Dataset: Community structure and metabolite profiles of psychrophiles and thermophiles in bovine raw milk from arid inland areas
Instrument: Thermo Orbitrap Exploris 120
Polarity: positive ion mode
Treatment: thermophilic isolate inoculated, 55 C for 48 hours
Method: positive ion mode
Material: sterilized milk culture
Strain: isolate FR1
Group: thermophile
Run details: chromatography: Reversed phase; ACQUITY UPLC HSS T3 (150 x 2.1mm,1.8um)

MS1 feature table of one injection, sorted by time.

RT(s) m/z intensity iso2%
414 793.5360 1.6e5 -
414 561.1129 3.9e5 -
414 596.4752 2.6e5 -
414 492.2948 2.2e5 -
414 521.1193 1.8e5 -
414 137.9879 1.7e5 -
415 373.7613 1.7e5 -
415 553.5117 1.7e5 -
415 701.8077 3.0e5 -
415 396.4212 1.9e5 -
415 311.3151 1.7e5 -
415 622.7165 1.6e5 -
415 499.8748 3.1e5 -
415 381.3530 2.0e5 -
415 686.7971 1.8e5 -
415 936.5153 1.8e5 -
416 747.6090 2.3e5 -
416 902.6703 2.2e5 -
416 145.9859 1.7e5 -
416 594.4339 6.5e5 -
416 687.1323 3.8e5 -
416 790.5901 3.6e5 -
416 947.7478 3.0e5 -
416 835.6138 3.0e5 -
416 333.2364 2.8e5 -
416 863.0248 2.7e5 -
416 503.4449 2.6e5 -
416 625.4106 2.3e5 -
416 182.1909 2.0e5 -
416 599.8908 1.8e5 -
416 138.9957 1.4e5 -
416 159.9696 4.7e5 -
416 623.4249 3.0e5 -
416 376.3224 2.6e5 -
416 705.4803 2.4e5 -
416 685.1468 2.3e5 -
416 155.9942 2.3e5 -
416 585.9203 2.3e5 -
416 764.5228 2.2e5 -
416 912.7654 2.0e5 -
416 621.9030 2.0e5 -
416 501.8508 6.6e5 -
416 850.6277 4.4e5 -
416 689.9956 3.7e5 -
416 545.3758 3.6e5 -
416 383.2225 2.9e5 -
416 749.5100 2.5e5 -
416 885.7389 2.4e5 -
416 971.2099 2.4e5 -
416 541.1225 2.1e5 -
416 605.4244 2.1e5 -
416 703.4589 2.0e5 -
416 358.3693 1.9e5 -
416 806.5679 1.9e5 -
416 424.3648 1.8e5 -
416 207.0181 1.7e5 -
417 589.4005 3.1e5 -
417 852.8082 2.8e5 -
417 692.5222 2.4e5 -
417 864.0157 2.2e5 -
417 744.5559 1.8e5 -
417 373.7614 1.5e5 -
417 691.9712 5.1e5 -
417 781.7644 5.1e5 -
417 544.3758 4.5e5 -
417 850.8249 4.2e5 -
417 721.5102 2.8e5 -
417 504.3281 2.7e5 -
417 286.2750 2.5e5 -
417 544.5468 2.0e5 -
417 383.7100 1.8e5 -
417 762.9948 1.7e5 -
417 299.2591 4.5e5 -
417 561.4021 3.5e5 -
417 946.7440 3.1e5 -
417 863.2261 3.0e5 -
417 111.5221 2.6e5 -
417 532.3514 2.5e5 -
417 490.8595 2.3e5 -
417 226.1808 2.2e5 -
418 556.1569 1.8e5 -
418 840.2086 1.8e5 -
418 784.5499 1.8e5 -
418 122.0967 1.7e5 -
418 158.1543 1.6e5 -
418 103.9558 1.5e5 -
418 617.4269 2.8e5 -
418 596.9775 2.3e5 -
418 686.7971 1.9e5 -
418 566.3850 1.8e5 -
418 397.4609 3.1e5 -
418 111.5217 2.6e5 -
418 531.0343 2.0e5 -
418 384.2102 1.7e5 -
418 679.6197 1.7e5 -
418 610.4034 2.2e5 -
418 688.7838 2.1e5 -
418 784.6620 2.1e5 -
418 537.4430 1.8e5 -
418 406.3304 1.7e5 -
419 658.5117 2.6e5 -
419 438.3806 2.0e5 -
419 638.4603 1.9e5 -
419 484.4736 1.7e5 -
419 110.5187 1.4e5 -
419 102.6162 3.9e5 -
419 575.3982 3.6e5 -
419 848.0110 3.4e5 -
419 902.4360 2.6e5 -
419 359.2415 2.5e5 -
419 113.0170 2.5e5 -
419 785.0544 2.3e5 -
419 613.4836 2.2e5 -
419 287.2379 1.8e5 -
419 137.9878 1.5e5 -
419 221.1907 5.5e5 -
419 109.5219 5.1e5 -
419 608.7480 3.7e5 -
419 910.7521 2.2e5 -
419 610.7347 2.1e5 -
419 424.4528 1.7e5 -
419 701.4731 1.5e5 -
419 213.1141 1.3e5 -
420 521.1190 2.8e5 -
420 561.1123 2.7e5 -
420 689.1603 2.6e5 -
420 573.4032 2.1e5 -
420 609.4171 2.1e5 -
420 547.0267 1.5e5 -
420 163.9911 3.0e5 -
420 172.1337 2.4e5 -
420 893.7250 2.3e5 -
420 136.0219 2.2e5 -
420 574.8979 5.9e5 -
420 682.6362 2.9e5 -
420 344.2805 2.4e5 -
420 205.1957 1.8e5 -
421 848.2101 4.6e5 -
421 849.0026 3.5e5 -
421 672.7904 3.5e5 -
421 577.3753 3.1e5 -
421 672.1214 3.1e5 -
421 482.3154 3.0e5 -
421 131.5338 2.7e5 -
421 471.3259 2.3e5 -
421 650.5006 1.9e5 -
421 298.2749 1.7e5 -
421 324.2905 4.8e5 -
421 664.6260 4.6e5 -
421 400.7195 4.2e5 -
421 639.4462 2.4e5 -
421 850.6259 6.3e5 -
421 572.4210 4.7e5 -
421 477.3597 4.3e5 -
421 663.9388 4.1e5 -
421 641.9269 3.7e5 -
421 717.5264 3.4e5 -
421 863.8153 2.9e5 -
421 712.0078 2.7e5 -
421 750.5047 2.5e5 -
421 312.3637 2.5e5 -
421 702.5048 2.0e5 -
421 469.3150 1.9e5 -
421 509.8482 1.8e5 -
422 669.9579 6.2e5 -
422 370.2959 5.7e5 -
422 667.4800 4.6e5 -
422 397.2961 3.2e5 -
422 131.9746 2.9e5 -
422 104.1072 2.6e5 -
422 670.8034 1.9e5 -
422 259.1547 7.2e5 -
422 213.0764 6.6e5 -
422 129.0186 6.1e5 -
422 157.0135 5.8e5 -
422 466.2422 5.7e5 -
422 513.3347 5.0e5 -
422 319.3004 4.9e5 -
422 441.1899 4.8e5 -
422 972.4480 3.4e5 -
422 673.7747 3.3e5 -
422 588.3991 2.9e5 -
422 563.9063 2.5e5 -
422 230.1406 2.4e5 -
422 658.4774 2.0e5 -
422 185.0813 7.1e5 -
422 269.1391 5.6e5 -
422 763.0416 4.3e5 -
422 746.5660 3.8e5 -
422 111.5221 3.7e5 -
422 645.9678 3.6e5 -
422 139.0030 3.3e5 -
422 787.0336 3.1e5 -
422 609.0834 2.9e5 -
422 656.4624 2.5e5 -
422 385.2939 2.3e5 -
422 828.3994 2.2e5 -
422 517.3725 2.1e5 -
422 550.4073 4.5e5 -
422 355.2466 4.0e5 -
422 572.9214 3.7e5 -
422 859.4174 3.1e5 -
422 152.9953 2.7e5 -
422 719.5021 2.3e5 -
422 747.6084 2.3e5 -
422 404.2550 2.1e5 -
423 617.4355 5.7e5 -
423 479.8378 4.9e5 -
423 972.6979 4.8e5 -
423 655.7940 2.8e5 -
423 751.5195 2.7e5 -
423 665.6284 2.7e5 -
423 762.5417 2.6e5 -
423 424.3648 2.4e5 -
423 513.8366 2.4e5 -
423 482.4066 2.3e5 -
423 619.9130 6.4e5 -
423 743.0054 4.7e5 -
423 657.7806 4.5e5 -
423 765.0179 4.0e5 -
423 848.4108 3.9e5 -
423 299.3148 3.6e5 -
423 614.4495 3.6e5 -
423 102.6162 3.6e5 -
423 594.4072 2.9e5 -
423 600.3782 2.8e5 -
423 286.2748 2.5e5 -
423 840.2077 2.4e5 -
423 540.4483 2.1e5 -
423 684.2427 1.9e5 -
423 400.2179 7.5e5 -
423 228.2329 6.8e5 -
423 595.4226 6.5e5 -
423 850.4252 6.4e5 -
423 592.3766 4.3e5 -
423 741.0279 3.2e5 -
423 100.5098 2.8e5 -
423 721.4776 2.7e5 -
423 438.3801 2.7e5 -
423 458.3272 1.9e5 -
424 909.5001 6.0e5 -
424 647.9447 5.9e5 -
424 645.4679 4.0e5 -
424 458.2851 2.4e5 -
424 973.9384 2.2e5 -
424 679.6192 2.0e5 -
424 615.1412 1.8e5 -
424 104.1073 5.6e5 -
424 659.4330 3.2e5 -
424 669.1776 2.4e5 -
424 692.5242 1.9e5 -
424 991.5565 2.8e5 -
424 849.0020 2.6e5 -
424 133.1017 1.9e5 -
424 457.2821 6.8e5 -
424 337.2021 6.3e5 -
424 657.4471 3.9e5 -
424 290.6225 3.2e5 -
424 360.3272 3.0e5 -
424 844.6035 2.6e5 -
424 579.3985 2.5e5 -
424 131.9746 2.2e5 -
425 526.3968 6.3e5 -
425 740.5269 3.8e5 -
425 628.4330 2.1e5 -
425 543.3440 2.0e5 -
425 195.1231 1.9e5 -
425 648.4462 6.1e5 -
425 339.2328 5.7e5 -
425 570.4229 4.7e5 -
425 578.3661 4.5e5 -
425 972.4482 3.2e5 -
425 457.8244 3.0e5 -
425 863.4255 2.7e5 -
425 594.0739 1.9e5 -
425 673.7744 1.9e5 -
425 616.5682 1.7e5 -
425 556.3521 6.1e5 -
425 844.4059 2.5e5 -
425 445.1213 1.6e5 -
426 438.3440 6.6e5 -
426 552.8843 5.7e5 -
426 575.3763 3.8e5 -
426 765.5181 3.6e5 -
426 564.7228 3.4e5 -
426 650.4226 3.2e5 -
426 840.0089 2.9e5 -
426 555.3622 2.8e5 -
426 194.1181 2.7e5 -
426 641.4534 2.4e5 -
426 136.0219 2.2e5 -
426 722.8066 2.0e5 -
426 399.3093 2.0e5 -
426 487.3249 7.6e5 -
426 399.2732 6.8e5 -
426 100.5099 3.5e5 -
426 776.5746 3.1e5 -
426 644.4233 2.7e5 -
426 200.9730 2.3e5 -
426 838.5666 2.2e5 -
426 376.2043 2.1e5 -
426 577.3744 1.9e5 -
426 482.3705 6.2e5 -
426 100.3967 5.5e5 -
426 431.3852 4.6e5 -
426 550.9082 3.4e5 -
426 394.3176 3.2e5 -
426 537.4429 2.7e5 -
426 760.5842 2.3e5 -
426 720.8209 2.3e5 -
426 469.3146 2.2e5 -
426 858.8288 2.2e5 -
426 544.5467 2.2e5 -
426 763.0416 2.1e5 -
426 679.6184 2.1e5 -
426 751.5191 1.8e5 -
426 784.6612 1.8e5 -
426 398.3417 1.5e5 -
427 973.1990 3.7e5 -
427 553.3866 3.6e5 -
427 520.8702 3.3e5 -
427 758.5691 3.0e5 -
427 834.5804 2.9e5 -
427 782.7572 2.9e5 -
427 843.8136 2.8e5 -
427 862.0338 2.7e5 -
427 784.0604 2.6e5 -
427 501.4294 2.5e5 -
427 103.5082 2.4e5 -
427 578.0797 2.2e5 -
427 182.1908 2.1e5 -
427 850.8252 4.1e5 -
427 109.1014 2.3e5 -
427 658.1153 2.0e5 -
427 790.5522 4.5e5 -
427 777.5757 3.1e5 -
427 719.0150 3.1e5 -
427 149.1329 2.3e5 -
427 221.1906 7.1e5 -
427 200.2014 4.7e5 -
427 795.5085 3.9e5 -
427 863.8176 3.0e5 -
427 100.5101 2.8e5 -
427 438.3805 2.3e5 -
427 596.9774 1.7e5 -
428 746.5279 4.8e5 -
428 751.4835 4.7e5 -
428 996.7071 3.9e5 -
428 421.2333 3.9e5 -
428 501.3403 3.5e5 -
428 565.0562 2.7e5 -
428 971.2101 2.6e5 -
428 123.9647 2.5e5 -
428 274.2749 2.4e5 -
428 733.5524 2.4e5 -
428 355.0711 1.7e5 -
428 408.0444 5.7e5 -
428 642.7708 5.0e5 -
428 102.6161 4.5e5 -
428 498.8571 2.6e5 -
428 123.0920 2.6e5 -
428 719.5052 2.6e5 -
428 706.1433 2.4e5 -
428 615.1418 2.1e5 -
428 861.8338 3.3e5 -
428 849.2009 3.1e5 -
428 704.8276 2.5e5 -
428 781.7636 2.4e5 -
428 694.4835 2.4e5 -
428 779.3502 2.2e5 -
429 702.5019 5.0e5 -
429 843.6141 3.7e5 -
429 849.6363 1.9e5 -
429 952.6806 7.1e5 -
429 957.6357 4.9e5 -
429 707.4570 3.9e5 -
429 862.8259 3.6e5 -
429 579.7318 3.1e5 -
429 850.0233 2.9e5 -
429 778.3606 2.5e5 -
429 550.0467 2.2e5 -
429 644.7582 2.2e5 -
429 936.5139 1.9e5 -
429 708.1308 1.9e5 -
429 242.2487 1.9e5 -
429 780.9749 1.8e5 -
429 401.2197 1.6e5 -
429 723.3887 3.8e5 -
429 894.7268 2.0e5 -
429 406.3305 1.8e5 -
429 100.3967 5.9e5 -
429 901.6678 4.6e5 -
429 778.5661 3.6e5 -
429 718.5139 2.3e5 -
430 476.8440 3.4e5 -
430 721.1546 3.0e5 -
430 619.4055 2.8e5 -
430 130.5336 2.7e5 -
430 541.4529 2.1e5 -
430 454.8307 4.3e5 -
